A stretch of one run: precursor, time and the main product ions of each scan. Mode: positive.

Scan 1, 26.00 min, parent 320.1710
100.0480(100); 133.0956(38); 125.0586(38); 202.9097(34); 154.0664(33); 129.9637(30)
149.1055(26); 150.9554(24); 184.8871(17); 156.9010(11); 140.9028(10); 235.7722(8)
188.0800(7); 100.9571(6); 121.0696(6); 118.8763(6); 195.0868(6); 240.7298(6)

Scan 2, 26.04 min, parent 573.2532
573.2518(100); 343.1352(30); 501.2323(17); 271.1144(5); 344.1454(3); 253.1056(3)
502.2422(3); 413.1673(2); 429.2104(2); 503.2604(2); 345.1560(2); 289.1265(2)
272.1166(1); 485.1852(1); 239.0846(1); 100.0466(1); 209.0828(1); 368.9649(1)

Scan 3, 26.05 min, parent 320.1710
100.0467(100); 124.9361(34); 186.9073(27); 143.0464(16); 203.0774(13); 177.9634(11)
202.9073(9); 295.9862(5); 142.8954(5); 220.9198(4); 162.8943(4); 107.1411(3)
239.8241(3); 300.0593(3)

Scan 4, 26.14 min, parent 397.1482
205.8933(100); 141.0653(64); 321.7599(33); 183.1125(33); 209.8179(30); 204.8916(28)
265.0796(24); 296.7532(14); 232.7986(14); 186.9668(13); 370.2816(10); 318.9012(9)
157.8849(9); 270.0873(9); 342.1541(9); 387.4224(9); 163.7965(9); 262.1935(9)

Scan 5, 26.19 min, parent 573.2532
573.2527(100); 343.1342(40); 501.2315(17); 271.1161(8); 502.2403(6); 485.1990(4)
344.1343(2); 328.1436(2); 346.1249(1); 345.1340(1); 110.0338(1); 503.2337(1)
515.2058(1); 151.0715(1); 413.1762(1); 325.1189(1); 502.8886(1); 273.1155(1)

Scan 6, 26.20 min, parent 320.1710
178.8981(100); 154.0845(83); 183.0633(60); 100.0451(47); 144.9178(47); 135.0779(45)
146.9287(38); 186.9062(35); 106.0717(34); 128.0586(30); 213.8770(25); 160.8998(24)
221.9458(23); 202.9238(21); 178.9515(17); 145.0183(17); 198.9768(16); 210.9326(15)

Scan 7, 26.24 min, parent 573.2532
573.2534(100); 343.1388(34); 501.2315(24); 344.1384(10); 271.1121(7); 502.2380(6)
325.1247(4); 100.0460(3); 429.2211(2); 345.1335(2); 421.0378(2); 223.1004(2)
561.0681(2); 345.1919(1); 165.0484(1); 457.2094(1); 414.1993(1); 529.2165(1)

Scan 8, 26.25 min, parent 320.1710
100.0475(100); 202.8966(41); 125.0523(33); 160.9177(31); 142.0037(27); 167.0841(24)
198.8327(13); 166.0467(11); 172.8727(11); 222.8066(10); 101.0313(8); 252.0736(8)
101.0741(7); 138.9021(7); 113.0481(6); 250.2536(6); 140.9167(6); 254.9309(5)

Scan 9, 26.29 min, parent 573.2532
573.2509(100); 343.1360(36); 501.2300(14); 344.1393(7); 271.1147(4); 502.2351(3)
325.1302(3); 251.1446(2); 245.0990(2); 253.0036(2); 457.2024(1); 345.1408(1)
459.2114(1); 482.1980(1); 503.2110(1); 115.0381(1); 392.9458(1); 485.1976(1)

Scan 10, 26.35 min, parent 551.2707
100.0438(100); 200.1382(16); 195.1025(14); 165.0092(14); 356.1117(13); 269.8476(12)
540.4802(12); 199.1328(11); 300.8998(10); 255.1596(10); 167.0291(8); 202.8220(6)
499.1846(6); 373.2327(6); 518.3066(5); 323.0218(5); 321.1487(5); 331.1053(4)

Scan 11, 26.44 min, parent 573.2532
573.2529(100); 343.1353(37); 501.2293(12); 271.1115(6); 344.1319(4); 502.2365(2)
529.2260(1); 272.1124(1); 253.1100(1); 458.1964(1); 325.1111(1); 326.1151(1)
155.0679(1); 255.0964(1); 143.0671(1); 345.1270(1); 485.1970(1); 343.2542(1)

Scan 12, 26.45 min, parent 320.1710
100.0485(100); 140.9583(39); 220.9179(29); 188.9184(26); 152.0426(23); 202.9064(22)
184.8930(15); 156.9235(12); 125.8679(8); 126.8956(8); 101.0475(8); 301.2671(5)
233.1718(5); 141.8993(4); 127.9594(4); 125.9020(4); 221.0152(4); 245.9806(3)

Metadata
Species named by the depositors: Homo sapiens
Mass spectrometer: 6530 QTOF
Data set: sildenafil human invitro metabolites as time
